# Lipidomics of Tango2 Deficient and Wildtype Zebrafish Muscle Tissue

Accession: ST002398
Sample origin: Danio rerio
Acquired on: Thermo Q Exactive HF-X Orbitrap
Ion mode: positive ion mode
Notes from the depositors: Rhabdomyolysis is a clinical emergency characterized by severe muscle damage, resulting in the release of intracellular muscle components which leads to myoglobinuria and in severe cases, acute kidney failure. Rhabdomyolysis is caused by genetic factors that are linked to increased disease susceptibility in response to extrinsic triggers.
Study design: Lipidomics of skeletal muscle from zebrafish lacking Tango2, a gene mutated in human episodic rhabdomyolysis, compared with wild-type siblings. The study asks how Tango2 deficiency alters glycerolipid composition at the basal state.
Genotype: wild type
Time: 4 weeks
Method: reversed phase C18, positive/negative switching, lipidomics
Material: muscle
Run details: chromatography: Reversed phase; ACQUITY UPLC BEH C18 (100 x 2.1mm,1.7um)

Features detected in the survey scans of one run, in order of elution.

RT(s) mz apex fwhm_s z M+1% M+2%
70 578.373 4.6e6 5 - - -
70 591.240 4.2e6 10 - - -
70 1045.605 4.0e6 5 - - -
70 497.293 4.0e6 16 - - -
70 497.236 3.8e6 12 - - -
70 541.263 3.7e6 8 - - -
70 985.666 3.1e6 8 - - -
70 670.362 3.0e6 12 - - -
70 823.376 2.8e6 5 - - -
71 609.227 5.7e7 10 1 32 20
71 491.314 5.6e7 12 1 28 8
71 1163.517 1.3e7 6 1 62 41
71 571.272 1.2e7 10 1 33 -
71 702.341 7.6e6 10 - - -
71 756.223 5.9e6 8 - - -
71 567.241 5.2e6 8 - - -
71 579.242 4.3e6 8 - - -
71 1179.489 4.1e6 7 - - -
71 509.199 4.0e6 12 - - -
71 521.200 3.9e6 6 - - -
71 625.283 3.6e6 6 - - -
71 365.158 3.5e6 10 - - -
71 1141.534 3.5e6 8 - - -
71 453.210 3.4e6 12 - - -
71 409.184 3.2e6 13 - - -
71 693.307 3.1e6 8 - - -
71 565.225 2.8e6 12 - - -
71 489.175 2.8e6 15 - - -
72 361.126 1.2e7 13 - - -
72 493.205 1.1e7 15 1 26 -
72 373.126 1.0e7 13 - - -
72 435.163 8.3e6 13 - - -
72 447.163 7.6e6 12 - - -
72 584.452 7.5e6 15 1 43 -
72 505.205 7.1e6 15 - - -
72 443.169 6.6e6 15 - - -
72 387.142 5.4e6 15 - - -
72 385.126 5.3e6 13 - - -
72 299.089 5.1e6 16 - - -
72 664.411 4.8e6 12 - - -
72 459.164 4.1e6 15 - - -
72 313.105 3.7e6 13 - - -
72 375.142 3.7e6 15 - - -
72 311.089 3.6e6 16 - - -
72 681.309 3.5e6 12 - - -
72 635.268 3.5e6 10 - - -
72 623.267 3.5e6 12 - - -
72 367.116 3.4e6 13 - - -
72 341.100 3.4e6 13 - - -
72 519.221 3.2e6 12 - - -
72 507.220 3.2e6 13 - - -
72 445.148 3.1e6 13 - - -
72 647.269 3.0e6 8 - - -
72 545.201 3.0e6 13 - - -
72 621.252 2.9e6 6 - - -
74 419.168 2.2e7 15 1 21 11
74 357.131 1.6e7 13 1 17 -
74 471.200 1.3e7 16 1 23 -
74 487.195 1.3e7 15 1 20 -
74 431.168 1.3e7 15 1 22 -
74 477.210 1.2e7 15 1 25 22
74 413.157 1.2e7 15 1 20 -
74 489.211 1.0e7 15 1 18 -
74 469.184 9.9e6 13 1 21 -
74 549.231 9.3e6 13 1 22 -
74 429.153 9.2e6 12 - - -
74 455.168 7.8e6 15 - - -
74 473.179 7.7e6 15 - - -
74 607.272 7.7e6 13 - - -
74 501.211 7.5e6 16 - - -
74 529.206 7.1e6 15 1 25 -
74 551.246 6.6e6 12 - - -
74 355.116 6.6e6 13 - - -
74 485.179 6.6e6 15 - - -
74 601.262 6.3e6 15 1 38 -
74 369.131 6.3e6 15 - - -
74 563.247 5.9e6 15 - - -
74 663.299 5.9e6 15 - - -
74 433.184 5.9e6 15 - - -
74 561.231 5.8e6 16 1 36 -
74 287.089 5.8e6 15 - - -
74 547.216 5.8e6 13 - - -
74 411.142 5.7e6 15 - - -
74 517.207 5.7e6 13 - - -
74 445.184 5.5e6 15 - - -
74 491.189 5.4e6 15 - - -
74 503.190 5.3e6 15 - - -
74 619.273 5.2e6 13 - - -
74 395.147 5.2e6 13 - - -
74 371.147 5.0e6 15 - - -
74 411.179 5.0e6 13 - - -
74 499.196 4.9e6 15 - - -
74 575.246 4.8e6 15 - - -
74 441.152 4.7e6 15 - - -
74 617.257 4.6e6 15 - - -
74 415.137 4.6e6 13 - - -
74 511.195 4.5e6 15 - - -
74 559.216 4.5e6 13 - - -
74 491.225 4.4e6 15 - - -
74 541.206 4.4e6 13 - - -
74 397.126 4.4e6 13 - - -
74 461.179 4.3e6 15 - - -
74 675.299 4.0e6 15 - - -
74 471.164 3.9e6 15 - - -
74 585.232 3.9e6 15 - - -
74 325.105 3.9e6 13 - - -
74 503.226 3.9e6 13 - - -
74 631.273 3.9e6 15 - - -
74 721.341 3.9e6 13 - - -
74 573.231 3.8e6 15 - - -
74 487.232 3.6e6 15 - - -
74 467.169 3.6e6 15 - - -
74 677.315 3.5e6 12 - - -
74 555.221 3.4e6 13 - - -
74 283.094 3.3e6 13 - - -
74 621.288 3.3e6 12 - - -
74 629.257 3.2e6 13 - - -
74 449.179 3.2e6 12 - - -
74 515.192 3.2e6 15 - - -
74 527.191 3.1e6 15 - - -
74 733.341 3.0e6 15 - - -
74 371.111 2.8e6 13 - - -
74 403.137 2.8e6 10 - - -
75 345.131 2.7e7 13 1 15 7
75 475.195 1.8e7 15 1 21 -
75 533.237 1.5e7 15 1 24 -
75 415.173 1.1e7 15 1 22 -
75 531.221 1.1e7 16 1 28 -
75 545.237 1.0e7 15 1 29 -
75 589.262 9.8e6 15 1 30 -
75 573.268 9.7e6 16 1 30 -
75 587.247 8.4e6 13 1 32 -
75 473.215 7.5e6 15 1 25 -
75 591.278 7.4e6 15 - - -
75 543.221 7.4e6 15 1 28 -
75 647.304 7.0e6 15 1 30 -
75 453.189 7.0e6 15 - - -
75 645.289 6.6e6 15 1 38 -
75 439.173 6.6e6 15 - - -
75 603.278 6.1e6 15 - - -
75 605.257 5.8e6 15 1 35 -
75 575.284 5.5e6 15 - - -
75 547.253 5.4e6 16 - - -
75 631.309 5.2e6 16 1 35 -
75 557.237 5.2e6 15 - - -
75 703.332 5.1e6 13 1 38 -
75 661.284 5.0e6 13 - - -
75 569.236 4.8e6 15 - - -
75 559.253 4.7e6 15 - - -
75 553.242 4.7e6 15 - - -
75 659.304 4.6e6 13 - - -
75 643.274 4.6e6 13 - - -
75 627.278 4.4e6 13 - - -
75 535.252 4.4e6 15 - - -
75 525.211 4.4e6 15 - - -
75 599.247 4.4e6 15 - - -
75 541.243 4.1e6 16 - - -
75 271.094 4.0e6 15 - - -
75 685.320 4.0e6 12 - - -
75 509.218 3.9e6 13 - - -
75 381.131 3.8e6 16 - - -
75 719.325 3.7e6 15 - - -
75 649.319 3.7e6 15 - - -
75 687.335 3.5e6 16 - - -
75 701.315 3.5e6 16 - - -
75 665.314 3.4e6 15 - - -
75 329.157 3.4e6 12 - - -
75 605.294 3.3e6 16 - - -
75 882.570 3.3e6 16 - - -
75 777.366 3.2e6 11 - - -
75 673.283 3.2e6 15 - - -
75 715.330 3.0e6 12 - - -
75 659.268 2.9e6 15 - - -
75 717.310 2.9e6 15 - - -
75 481.184 2.9e6 12 - - -
75 717.343 2.9e6 12 - - -
75 613.263 2.8e6 15 - - -
76 457.184 1.3e7 15 1 24 -
76 471.237 1.2e7 12 1 28 20
76 527.226 9.7e6 15 1 29 -
76 397.162 9.4e6 15 - - -
76 529.242 9.1e6 15 1 23 -
76 399.142 7.7e6 15 - - -
76 571.251 7.0e6 16 1 34 -
76 485.216 6.7e6 15 - - -
76 585.268 5.6e6 16 1 37 -
76 461.215 5.5e6 13 - - -
76 483.200 5.4e6 15 - - -
76 381.168 5.1e6 13 - - -
76 603.242 4.7e6 15 - - -
76 699.405 4.6e6 12 - - -
76 433.281 4.4e6 11 - - -
76 657.288 4.2e6 15 - - -
76 661.319 4.2e6 13 - - -
76 643.308 4.0e6 15 - - -
76 705.345 3.7e6 16 - - -
76 615.278 3.6e6 16 - - -
76 429.189 3.6e6 15 - - -
76 543.258 3.5e6 13 - - -
76 689.351 3.2e6 14 - - -
76 311.126 3.1e6 12 - - -
76 641.294 3.1e6 14 - - -
76 218.879 2.8e6 20 - - -
76 395.183 2.8e6 14 - - -
78 459.199 1.9e7 16 1 26 -
78 401.158 1.8e7 15 1 21 -
78 403.173 1.6e7 15 1 19 -
78 517.242 1.2e7 13 - - -
78 385.163 1.2e7 15 - - -
78 417.153 9.4e6 15 1 18 -
78 443.204 9.1e6 15 1 24 -
78 513.211 9.1e6 15 1 26 -
78 329.136 7.9e6 13 - - -
78 497.216 7.7e6 16 - - -
78 427.173 6.9e6 15 - - -
78 341.136 6.8e6 12 - - -
78 513.247 6.4e6 22 1 34 -
78 327.121 6.2e6 15 - - -
78 343.115 5.8e6 15 - - -
78 339.121 5.8e6 13 - - -
78 457.220 5.2e6 15 - - -
78 417.189 4.7e6 15 - - -
78 467.205 4.7e6 13 - - -
78 587.284 4.7e6 15 - - -
78 367.152 4.6e6 13 - - -
78 353.136 4.4e6 13 - - -
78 569.274 4.3e6 15 - - -
78 427.209 4.0e6 17 - - -
78 495.237 4.0e6 21 - - -
78 583.254 3.9e6 13 - - -
78 495.200 3.8e6 15 - - -
78 475.231 3.6e6 12 - - -
78 325.141 3.1e6 12 - - -
78 451.174 3.1e6 13 - - -
78 553.280 3.0e6 22 - - -
79 515.226 1.3e7 16 1 25 -
79 441.189 1.1e7 15 1 22 -
79 501.247 5.9e6 14 - - -
79 359.147 5.8e6 13 - - -
79 629.293 5.5e6 15 - - -
79 541.280 3.4e6 19 - - -
79 537.248 3.0e6 14 - - -
80 531.258 4.8e6 21 - - -
80 437.194 3.9e6 14 - - -
80 423.178 3.5e6 15 - - -
80 611.282 3.2e6 18 - - -
82 409.162 2.4e7 15 - - -
82 499.231 1.0e7 15 1 24 -
82 455.204 9.2e6 15 - - -
82 557.274 6.5e6 18 1 36 -
82 399.178 6.3e6 15 - - -
82 511.232 5.8e6 15 1 34 -
82 713.422 5.0e6 12 1 41 -
82 483.236 4.9e6 19 1 30 -
82 439.210 4.7e6 16 - - -
82 502.245 4.3e6 14 - - -
82 539.263 4.3e6 21 - - -
82 481.221 4.0e6 19 - - -
82 469.221 3.8e6 15 - - -
82 518.276 3.8e6 8 - - -
82 518.245 3.4e6 15 - - -
82 383.183 3.3e6 12 - - -
82 409.197 3.1e6 14 - - -
82 559.290 3.1e6 15 - - -
82 539.227 3.1e6 13 - - -
82 525.248 3.0e6 12 - - -
83 441.131 1.2e7 12 1 28 -
83 486.285 8.6e6 12 1 36 -
83 555.258 6.3e6 15 - - -
83 613.299 4.5e6 21 - - -
83 369.168 4.3e6 19 - - -
83 515.263 3.6e6 21 - - -
83 423.214 3.1e6 19 - - -
83 627.313 3.0e6 19 - - -
83 597.305 3.0e6 22 - - -
83 481.258 3.0e6 24 - - -
83 615.315 2.9e6 19 - - -
83 485.253 2.9e6 18 - - -
84 414.215 1.5e7 14 1 25 -
84 283.118 3.8e6 14 - - -
84 497.253 3.8e6 19 - - -
86 267.123 7.1e6 14 - - -
86 410.166 6.0e6 15 - - -
87 404.207 1.7e7 12 1 26 -
87 401.343 3.4e6 7 - - -
89 383.331 4.3e6 10 1 35 -
89 585.340 2.8e6 17 1 38 -
90 376.260 2.9e7 11 1 20 -
100 409.176 3.6e6 13 - - -
102 387.193 4.4e7 16 1 21 3
102 331.131 1.8e7 16 1 17 -
102 425.150 8.5e6 14 1 18 -
102 362.327 5.8e6 27 1 24 -
103 279.232 3.4e6 20 1 19 -
103 272.259 3.4e6 14 - - -
104 850.544 9.8e6 14 1 57 14
104 559.174 3.3e6 21 1 34 -
104 343.296 3.2e6 17 1 19 -
106 230.248 3.4e6 16 - - -
107 304.300 6.2e6 22 1 24 -
107 539.242 2.9e6 20 1 36 -
109 516.309 1.8e7 17 1 31 -
109 385.318 4.6e6 20 1 20 -
112 555.236 5.6e6 26 1 35 -
112 543.179 2.8e6 23 1 33 -
113 505.223 3.3e6 19 1 30 -
116 371.198 3.7e6 17 1 23 -
116 617.357 3.0e6 10 1 27 35
119 537.226 1.1e7 22 1 30 8
119 499.269 6.3e6 24 - - -
119 298.347 4.7e6 24 1 23 -
119 446.327 3.9e6 17 1 31 -
119 521.252 3.2e6 22 1 43 -
119 564.306 3.0e6 19 - - -
120 542.325 5.5e7 20 1 31 -
123 422.327 1.4e7 16 1 26 -
125 540.306 6.2e6 20 1 35 -
125 556.280 5.4e6 20 1 31 9
126 500.275 3.2e6 20 1 27 -
127 505.313 3.4e6 18 - - -
129 581.242 3.1e6 21 1 27 -
130 616.463 4.9e6 21 1 28 -
130 621.274 4.4e6 28 1 36 -
130 576.411 3.0e6 20 1 42 -
130 461.287 2.9e6 20 1 32 -
130 267.172 2.9e6 14 - - -
134 468.309 9.3e6 18 1 27 -
134 572.437 6.2e6 21 1 31 -
136 528.411 8.4e6 18 1 27 -
136 440.358 5.6e6 18 1 28 -
136 571.349 3.3e6 17 - - -
136 321.279 3.0e6 23 - - -
136 472.343 3.0e6 16 1 36 -
136 549.339 2.9e6 20 - - -
137 590.322 1.5e7 20 1 35 -
137 606.296 1.1e7 20 1 36 11
137 484.385 8.3e6 17 1 29 -
137 489.227 6.9e6 20 1 36 -
137 268.264 6.1e6 21 1 20 -
137 550.327 2.8e6 18 - - -
139 398.326 4.3e6 18 - - -
139 448.342 3.7e6 20 1 24 -
139 574.348 3.4e6 18 1 30 -
143 494.324 3.2e7 23 1 27 5
143 332.331 7.9e6 24 1 24 -
143 478.329 4.8e6 18 1 29 -
143 353.196 3.9e6 21 - - -
143 379.305 3.0e6 17 - - -
144 544.340 3.9e7 20 1 31 6
144 526.293 1.3e7 18 1 30 6
144 385.274 1.0e7 18 1 26 -
144 396.332 3.6e6 17 1 24 -
151 424.342 1.1e7 16 1 27 4
151 558.296 3.6e6 20 1 32 -
154 651.285 2.9e6 25 - - -
157 454.330 3.6e6 25 1 24 -
158 482.324 1.7e7 20 1 25 -
158 326.378 7.3e6 27 1 24 -
165 281.295 5.7e6 21 1 19 -
167 508.340 1.3e7 25 1 29 -
168 546.356 1.8e7 27 1 33 6
168 539.241 1.1e7 20 1 33 10
168 523.267 9.0e6 21 1 34 6
168 282.279 5.3e6 21 1 22 -
170 570.356 3.9e7 23 1 35 -
173 284.331 1.3e7 21 1 20 -
173 279.280 1.3e7 20 1 20 -
173 653.301 9.7e6 17 1 39 9
173 596.372 3.5e6 21 1 32 -
175 377.269 3.1e6 20 1 30 -
185 400.342 1.4e7 18 1 25 -
185 584.395 1.0e7 19 1 36 -
185 475.297 9.6e6 12 1 29 -
185 558.343 8.2e6 21 1 35 -
185 544.364 8.0e6 19 1 38 -
185 543.343 7.1e6 21 - - -
185 491.298 6.0e6 19 - - -
185 251.047 5.9e6 22 - - -
185 530.349 5.3e6 19 1 34 -
185 363.172 5.2e6 11 1 24 -
185 419.235 4.3e6 22 1 25 -
185 572.371 3.9e6 23 - - -
186 502.316 3.6e7 21 1 36 6
186 337.201 6.5e6 21 1 24 -
189 1143.572 8.5e6 7 1 49 25
189 1111.596 3.4e6 5 - - -
189 1127.599 3.1e6 8 1 75 -
191 426.358 2.0e7 19 1 28 -
191 1138.613 8.0e6 8 1 86 35
191 1648.449 3.6e6 94 - - -
192 523.266 3.3e6 14 - - -
193 363.329 3.2e6 163 - - -
193 768.401 3.0e6 24 - - -
193 752.368 2.8e6 16 - - -
195 724.409 3.7e6 26 - - -
195 296.295 3.6e6 30 - - -
195 972.625 3.5e6 15 - - -
199 480.345 2.9e7 20 1 29 -
199 528.366 3.3e6 27 - - -
199 335.294 3.1e6 18 - - -
